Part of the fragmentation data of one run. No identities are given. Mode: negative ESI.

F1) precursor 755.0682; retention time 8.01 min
m/z, intensidad
668.100, 38
668.071, 76
668.056, 76
580.028, 115
579.030, 999
499.075, 38
499.047, 76
481.050, 38
481.032, 38
431.012, 115
402.997, 278
384.997, 76
323.035, 330
322.008, 38
305.017, 38
272.994, 38
254.997, 76
192.985, 38

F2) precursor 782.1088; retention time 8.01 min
m/z, intensidad
767.350, 182
685.000, 91
665.886, 91
660.022, 274
607.060, 182
606.288, 91
606.112, 182
606.080, 999
585.999, 91
579.040, 365
540.048, 91
527.094, 91
526.108, 182
499.041, 91
458.063, 274
402.985, 456
323.015, 182
254.995, 182

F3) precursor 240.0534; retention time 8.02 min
m/z, intensidad
224.029, 45
120.011, 45
110.027, 999
41.998, 45

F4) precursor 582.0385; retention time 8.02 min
m/z, intensidad
406.000, 999
404.996, 905
403.995, 452
402.996, 381
387.988, 213
386.998, 74
326.027, 238
325.028, 270
324.031, 356
323.025, 196
306.016, 141
257.994, 105
256.993, 313
255.998, 142
254.990, 179
158.927, 214
111.018, 117
78.958, 152

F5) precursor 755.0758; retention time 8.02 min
m/z, intensidad
580.037, 67
579.023, 999
577.202, 40
499.059, 67
481.037, 40
431.020, 114
424.965, 67
402.993, 395
384.985, 40
323.020, 214
305.027, 27
273.012, 27
272.998, 72
254.988, 111
236.975, 27
111.019, 27
96.969, 53
78.955, 27

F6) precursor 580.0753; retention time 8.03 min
m/z, intensidad
404.996, 62
403.998, 999
402.991, 504
385.984, 64
384.985, 36
325.036, 17
324.031, 367
323.027, 224
306.021, 53
305.014, 30
255.994, 101
254.990, 166
158.923, 79
112.022, 21
111.019, 59
110.025, 35
96.969, 24
78.962, 43

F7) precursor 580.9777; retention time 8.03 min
m/z, intensidad
404.999, 999
403.998, 315
402.993, 473
386.987, 76
384.985, 36
325.033, 359
324.028, 129
323.033, 287
307.020, 50
305.014, 49
256.993, 140
255.994, 86
254.990, 196
160.928, 24
158.923, 87
111.018, 67
96.970, 37
78.958, 52

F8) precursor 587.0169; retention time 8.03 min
m/z, intensidad
587.019, 655
581.036, 999
410.984, 583
404.996, 640
403.993, 163
402.991, 410
386.987, 273
384.991, 75
328.045, 571
327.055, 919
325.031, 160
324.031, 94
323.027, 248
256.993, 94
254.988, 135
176.936, 75
158.929, 163
78.960, 75

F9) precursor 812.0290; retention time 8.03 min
m/z, intensidad
812.019, 999
763.881, 62
714.048, 62
586.999, 93
487.978, 171
482.953, 62
464.982, 31
464.945, 177
426.020, 31
410.970, 62
408.010, 31
407.996, 62
402.982, 31
391.086, 31
384.974, 62
328.040, 62
327.063, 124
327.045, 62

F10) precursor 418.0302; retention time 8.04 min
m/z, intensidad
302.050, 58
284.041, 56
240.052, 402
216.051, 33
196.066, 39
187.071, 22
176.934, 23
172.060, 77
169.060, 30
158.929, 13
146.046, 22
128.034, 295
127.055, 10
111.011, 96
110.024, 999
96.959, 166
86.023, 18
78.959, 10

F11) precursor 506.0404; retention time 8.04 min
m/z, intensidad
487.972, 29
426.018, 125
409.013, 39
408.010, 456
328.055, 37
302.055, 41
272.954, 83
240.052, 162
238.893, 66
184.986, 123
176.938, 222
174.979, 23
158.927, 999
134.047, 23
128.034, 64
110.022, 80
96.969, 29
78.960, 114

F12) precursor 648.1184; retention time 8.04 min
m/z, intensidad
648.123, 380
549.938, 58
505.989, 88
501.061, 58
426.015, 88
408.013, 188
328.050, 999
327.051, 889
324.026, 58
302.048, 88
272.966, 58
240.065, 58
240.054, 117
184.992, 117
176.931, 88
158.925, 263
96.970, 58
78.959, 88

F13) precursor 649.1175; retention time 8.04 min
m/z, intensidad
502.068, 30
501.067, 15
329.046, 30
328.050, 999
327.048, 37
326.032, 15
266.043, 22
172.042, 15

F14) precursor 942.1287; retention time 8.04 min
m/z, intensidad
942.122, 999
925.112, 6
924.168, 6
924.151, 12
924.112, 30
920.933, 6
844.189, 12
844.156, 18
844.135, 12
650.135, 12
649.100, 18
515.101, 6
502.065, 6
426.021, 18
408.010, 18
328.045, 117
327.053, 18
302.043, 6

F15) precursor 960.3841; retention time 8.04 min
m/z, intensidad
957.378, 78
957.317, 78
943.369, 78
943.145, 156
943.119, 156
942.373, 234
942.140, 999
924.134, 78
911.864, 78
911.368, 78
826.304, 78
826.252, 156
649.122, 156
328.053, 78
328.042, 156

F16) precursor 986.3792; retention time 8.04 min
m/z, intensidad
986.389, 999
983.320, 21
968.370, 21
968.322, 21
961.365, 21
960.411, 21
960.372, 43
942.157, 11
942.109, 21
937.414, 11
864.085, 11
857.320, 11
826.260, 11
812.020, 11
600.248, 11
600.210, 11
579.013, 11
537.644, 11

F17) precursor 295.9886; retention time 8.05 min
m/z, intensidad
216.026, 134
216.017, 267
176.938, 134
175.022, 401
154.013, 134
139.986, 668
121.968, 401
120.013, 535
112.014, 134
112.003, 134
111.012, 267
102.009, 134
99.058, 267
96.970, 999
78.959, 668
78.947, 134

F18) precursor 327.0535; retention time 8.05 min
m/z, intensidad
327.053, 540
265.045, 369
222.052, 72
222.040, 72
221.075, 72
221.055, 107
196.068, 72
178.061, 72
178.046, 107
171.048, 291
154.996, 143
153.031, 72
128.041, 290
111.011, 999
110.027, 107
96.966, 252
78.960, 107
42.003, 107

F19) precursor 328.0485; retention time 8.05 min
m/z, intensidad
328.047, 341
310.026, 35
266.050, 489
240.054, 146
222.061, 117
196.062, 46
178.063, 35
178.050, 62
172.040, 302
155.017, 46
154.998, 161
128.034, 151
111.008, 999
110.027, 180
96.968, 35
85.031, 46
67.019, 23
42.999, 294

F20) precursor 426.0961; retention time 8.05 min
m/z, intensidad
408.010, 122
329.048, 43
328.047, 999
305.059, 35
304.061, 61
272.959, 80
272.089, 34
266.046, 71
255.080, 24
222.056, 27
172.046, 116
158.925, 351
155.001, 34
143.051, 19
134.047, 267
128.038, 57
111.009, 81
78.958, 371

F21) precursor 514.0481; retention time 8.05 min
m/z, intensidad
505.986, 582
426.009, 215
408.010, 588
384.980, 107
339.087, 107
328.045, 999
272.961, 107
266.050, 54
240.056, 107
238.889, 107
176.934, 161
172.031, 54
158.927, 473
143.048, 54
128.034, 54
110.025, 107
96.970, 161
78.958, 54

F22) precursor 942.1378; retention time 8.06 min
m/z, intensidad
942.127, 999
924.142, 36
924.112, 24
844.148, 7
807.082, 7
807.062, 7
798.078, 7
732.258, 7
732.056, 7
636.075, 7
636.053, 10
595.058, 7
515.120, 7
426.009, 7
408.010, 17
402.991, 7
328.027, 7
323.023, 7

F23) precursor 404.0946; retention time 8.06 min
m/z, intensidad
385.989, 212
324.026, 64
306.023, 114
290.973, 48
273.958, 150
272.956, 121
212.021, 23
193.991, 34
176.934, 53
173.055, 29
160.931, 44
158.927, 999
155.046, 61
112.021, 213
111.021, 309
96.972, 108
96.010, 31
78.959, 782

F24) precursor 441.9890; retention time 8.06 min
m/z, intensidad
424.001, 122
403.981, 91
385.987, 91
344.047, 244
344.005, 90
324.028, 91
306.019, 91
290.964, 91
273.953, 122
272.961, 152
158.923, 999
156.942, 61
155.043, 91
150.043, 299
112.028, 193
111.021, 493
96.970, 152
78.956, 568

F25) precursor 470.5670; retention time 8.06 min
m/z, intensidad
437.045, 113
426.026, 151
419.053, 75
408.010, 299
371.047, 151
339.069, 75
290.976, 75
272.956, 113
175.014, 188
158.923, 113
156.933, 38
150.042, 75
134.043, 151
100.003, 220
99.054, 38
97.039, 38
96.974, 113
78.958, 999

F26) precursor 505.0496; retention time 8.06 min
m/z, intensidad
487.968, 79
426.020, 159
408.010, 999
352.915, 59
328.034, 59
302.054, 39
272.954, 207
254.075, 59
238.888, 59
212.023, 39
184.982, 79
176.936, 310
175.014, 39
158.921, 820
134.045, 59
128.041, 59
96.972, 39
78.959, 153

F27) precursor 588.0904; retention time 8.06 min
m/z, intensidad
570.164, 90
527.942, 90
526.094, 90
505.982, 135
442.014, 90
344.143, 45
329.043, 45
328.044, 999
327.042, 45
306.075, 90
304.070, 45
302.057, 90
302.037, 45
272.086, 45
267.009, 45
158.918, 45
128.034, 179
96.956, 45

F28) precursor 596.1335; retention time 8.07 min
m/z, intensidad
596.130, 999
467.096, 230
433.106, 441
415.088, 154
401.122, 230
353.964, 230
352.955, 154
346.091, 154
346.067, 154
328.049, 384
323.017, 154
314.102, 154
304.048, 307
272.938, 154
176.936, 230
158.921, 307
128.036, 154
96.966, 230

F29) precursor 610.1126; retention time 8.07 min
m/z, intensidad
610.109, 999
372.087, 401
370.052, 401
338.050, 602
337.007, 401
323.032, 401
306.075, 602
305.043, 401
303.037, 401
272.098, 401
272.077, 401
271.054, 401
259.038, 401
253.041, 803
225.058, 401
225.044, 401
96.969, 401
78.959, 401

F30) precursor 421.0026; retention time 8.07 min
m/z, intensidad
324.028, 33
323.027, 999
322.018, 33
282.026, 16
280.029, 66
259.020, 33
240.995, 16
212.003, 16
211.003, 165
176.945, 16
174.977, 16
150.985, 33
150.974, 16
138.981, 49
128.028, 16
111.015, 16
96.969, 383
78.960, 253

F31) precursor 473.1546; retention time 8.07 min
m/z, intensidad
358.121, 999
357.130, 666
243.094, 666
243.052, 666
242.111, 666
211.069, 333
211.007, 666
199.073, 333
176.934, 333
158.930, 333
146.048, 666
134.048, 333
132.030, 333
128.039, 666
114.020, 333
96.972, 999
78.956, 333
59.015, 333

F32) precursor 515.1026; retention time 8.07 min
m/z, intensidad
515.110, 999
371.045, 360
358.121, 180
339.082, 567
329.050, 180
304.063, 90
272.952, 90
259.010, 180
242.113, 90
211.071, 90
208.060, 90
191.008, 90
190.944, 90
176.934, 90
158.920, 90
128.026, 90
111.009, 180
78.960, 180

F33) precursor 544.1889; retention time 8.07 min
m/z, intensidad
544.192, 999
526.187, 267
447.054, 178
446.187, 178
445.949, 267
429.167, 356
429.149, 178
428.157, 178
410.987, 178
385.129, 267
384.145, 356
322.048, 178
300.048, 178
199.077, 178
199.067, 356
198.087, 356
128.036, 178
96.972, 267

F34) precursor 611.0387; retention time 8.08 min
m/z, intensidad
611.036, 391
609.072, 261
562.206, 261
513.972, 261
499.009, 261
436.117, 261
435.126, 261
338.053, 261
306.075, 999
272.089, 261
272.075, 391
254.954, 130
253.048, 130
211.007, 130
176.923, 130
143.043, 130
111.019, 521
78.954, 130

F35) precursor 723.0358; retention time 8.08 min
m/z, intensidad
723.027, 999
643.049, 54
629.030, 54
625.072, 343
611.029, 54
442.003, 27
436.096, 27
417.002, 27
402.996, 54
398.992, 54
384.977, 81
338.055, 27
319.009, 27
318.864, 81
306.070, 54
305.029, 27
241.061, 27
190.944, 27

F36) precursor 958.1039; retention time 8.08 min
m/z, intensidad
958.107, 999
955.113, 29
955.056, 29
860.131, 49
860.102, 19
723.031, 29
722.990, 10
690.999, 10
634.066, 19
629.059, 69
628.999, 10
625.076, 10
625.058, 19
625.040, 19
550.392, 10
549.064, 10
531.062, 10
318.854, 10

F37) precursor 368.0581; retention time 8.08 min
m/z, intensidad
249.052, 158
185.038, 53
171.074, 348
169.056, 53
153.069, 106
151.991, 158
151.972, 53
128.036, 999
127.086, 106
96.968, 53
86.028, 279
84.047, 53
82.021, 53
78.958, 158
74.010, 549
64.958, 53
64.952, 106
41.997, 53

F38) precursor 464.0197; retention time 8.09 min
m/z, intensidad
445.962, 155
366.058, 103
287.997, 206
285.984, 103
253.999, 155
210.017, 103
209.004, 364
190.027, 103
190.014, 103
166.977, 408
158.927, 258
150.038, 103
144.050, 103
143.048, 611
134.045, 103
112.036, 103
96.969, 999
78.958, 258

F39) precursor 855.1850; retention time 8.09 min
m/z, intensidad
855.174, 999
852.489, 16
776.239, 24
775.221, 255
775.159, 15
691.004, 40
599.206, 24
599.186, 24
593.062, 24
593.034, 16
396.102, 8
384.989, 8
384.972, 16
305.007, 8
272.959, 8
259.043, 8
176.933, 8
158.916, 8

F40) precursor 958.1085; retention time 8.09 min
m/z, intensidad
958.096, 999
940.089, 31
940.063, 31
939.903, 16
860.347, 16
860.125, 62
856.169, 16
856.128, 16
855.174, 78
775.245, 31
775.198, 31
690.975, 16
634.089, 16
634.067, 16
629.085, 16
629.042, 78
593.021, 16
175.022, 16

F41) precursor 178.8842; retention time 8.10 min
m/z, intensidad
96.972, 347
80.962, 208
78.964, 999

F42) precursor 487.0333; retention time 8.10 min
m/z, intensidad
424.005, 252
408.011, 378
390.112, 252
372.148, 252
372.124, 252
334.038, 252
290.969, 378
236.067, 252
181.970, 900
158.925, 999
150.040, 252
147.982, 252
147.975, 252
146.045, 252
128.035, 252
96.966, 378
78.954, 504
74.006, 126

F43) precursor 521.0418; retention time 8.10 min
m/z, intensidad
521.041, 999
423.993, 283
423.056, 283
376.989, 283
345.008, 425
342.998, 425
311.032, 283
297.019, 283
266.032, 283
263.025, 283
247.049, 425
247.036, 283
231.070, 283
231.062, 567
96.977, 142
96.968, 283
96.964, 142
78.959, 567

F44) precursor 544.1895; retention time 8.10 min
m/z, intensidad
526.176, 750
507.901, 500
447.058, 500
445.965, 750
429.162, 999
428.179, 500
402.157, 750
385.130, 500
384.148, 500
345.002, 500
322.044, 500
300.865, 500
199.074, 500
198.092, 500
185.055, 500
167.047, 500
128.038, 500
96.971, 500

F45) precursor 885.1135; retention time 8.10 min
m/z, intensidad
885.108, 999
867.095, 8
855.162, 14
855.146, 6
798.079, 6
775.241, 6
775.210, 6
750.042, 6
538.032, 6
426.012, 11
408.005, 19

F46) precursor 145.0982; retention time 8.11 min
m/z, intensidad
56.997, 999

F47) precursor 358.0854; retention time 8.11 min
m/z, intensidad
321.832, 107
278.852, 107
212.013, 107
146.062, 107
146.045, 320
145.063, 669
128.035, 533
127.054, 213
115.002, 107
112.041, 107
102.054, 107
96.971, 999
96.015, 213
78.960, 426

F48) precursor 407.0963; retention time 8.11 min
m/z, intensidad
272.959, 200
232.971, 400
226.030, 200
224.063, 200
211.004, 200
199.078, 200
176.933, 200
174.978, 200
166.971, 200
158.924, 400
145.075, 200
145.060, 599
132.026, 400
127.051, 400
111.006, 400
96.966, 599
96.006, 400
78.958, 999

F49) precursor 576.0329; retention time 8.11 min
m/z, intensidad
576.032, 72
533.057, 36
533.038, 133
402.989, 999
399.993, 90
384.986, 93
352.964, 223
323.023, 90
305.020, 72
305.000, 36
254.993, 244
190.966, 18
176.937, 687
158.922, 90
111.014, 54
96.968, 92
78.964, 36
78.959, 54

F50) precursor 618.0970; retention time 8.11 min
m/z, intensidad
618.099, 859
611.139, 999
520.906, 271
482.102, 271
472.045, 479
435.103, 748
433.092, 425
401.135, 432
393.988, 203
383.117, 271
377.985, 337
306.073, 271
272.080, 203
254.080, 135
176.935, 271
158.922, 203
143.046, 135
128.041, 135

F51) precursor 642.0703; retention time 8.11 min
m/z, intensidad
634.071, 666
618.099, 666
611.135, 666
611.045, 666
593.134, 666
543.951, 666
543.935, 999
435.112, 666
433.113, 666
401.123, 666
384.981, 666
362.042, 666
306.081, 666
286.999, 666
158.916, 666
134.039, 333
111.021, 999
78.957, 333

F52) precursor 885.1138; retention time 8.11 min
m/z, intensidad
885.112, 999
882.318, 7
867.120, 12
798.087, 14
798.055, 13
750.066, 7
538.036, 9
426.027, 12
408.005, 20

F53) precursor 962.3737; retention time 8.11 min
m/z, intensidad
962.381, 999
959.280, 25
944.372, 25
944.346, 25
886.099, 50
886.061, 50
885.547, 25
885.112, 797
867.112, 25
867.083, 25
826.265, 25
538.049, 25
426.007, 25
408.019, 50
408.002, 50

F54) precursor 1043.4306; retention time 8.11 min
m/z, intensidad
1043.437, 999
1040.181, 17
1040.122, 17
962.390, 69
962.325, 69
962.281, 35
945.326, 17
914.426, 17
886.082, 35
885.108, 100

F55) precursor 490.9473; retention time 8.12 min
m/z, intensidad
490.941, 999
378.915, 189
298.940, 63
283.059, 63
264.894, 126
264.878, 63
257.075, 189
243.073, 63
239.058, 63
216.057, 63
195.072, 63
192.051, 63
185.053, 189
158.922, 63
128.035, 189
96.976, 126
78.960, 189
78.953, 63

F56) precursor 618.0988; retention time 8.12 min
m/z, intensidad
618.092, 999
520.913, 206
503.209, 137
472.020, 342
454.034, 137
441.097, 137
408.130, 137
403.000, 343
402.983, 206
392.066, 206
377.999, 343
336.892, 137
323.033, 206
304.976, 137
176.937, 458
173.004, 137
158.922, 206
96.968, 137

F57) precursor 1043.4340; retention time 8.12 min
m/z, intensidad
1043.433, 999
1040.136, 23
963.341, 23
962.368, 93
962.342, 117
945.296, 23
621.016, 23
620.011, 23

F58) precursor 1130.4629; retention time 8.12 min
m/z, intensidad
1130.461, 999
1126.893, 14
1043.455, 23
1043.419, 19
962.368, 9

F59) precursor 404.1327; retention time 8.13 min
m/z, intensidad
386.990, 62
385.985, 156
324.039, 49
306.017, 84
291.974, 36
273.961, 177
272.957, 147
176.935, 45
160.933, 42
159.931, 32
158.927, 999
146.050, 67
128.033, 170
112.026, 168
111.021, 279
96.975, 34
78.960, 750
62.964, 24

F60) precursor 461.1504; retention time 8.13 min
m/z, intensidad
461.151, 164
443.130, 123
275.090, 123
272.959, 164
239.071, 164
203.069, 82
195.083, 82
185.057, 237
176.935, 82
160.926, 82
158.925, 999
146.045, 82
141.070, 82
128.033, 725
112.026, 205
111.021, 164
96.969, 123
78.962, 433

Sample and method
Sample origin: Homo sapiens
Mass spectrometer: ABI Sciex 6600 TripleTOF
Preparation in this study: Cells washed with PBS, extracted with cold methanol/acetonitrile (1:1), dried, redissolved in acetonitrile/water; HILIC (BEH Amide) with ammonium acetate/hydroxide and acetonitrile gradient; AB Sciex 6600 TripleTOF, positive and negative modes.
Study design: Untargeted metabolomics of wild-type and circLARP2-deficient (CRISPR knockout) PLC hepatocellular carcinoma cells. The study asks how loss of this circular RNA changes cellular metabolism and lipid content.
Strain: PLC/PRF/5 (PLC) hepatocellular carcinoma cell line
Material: Cultured cells
Genotype: wild type
This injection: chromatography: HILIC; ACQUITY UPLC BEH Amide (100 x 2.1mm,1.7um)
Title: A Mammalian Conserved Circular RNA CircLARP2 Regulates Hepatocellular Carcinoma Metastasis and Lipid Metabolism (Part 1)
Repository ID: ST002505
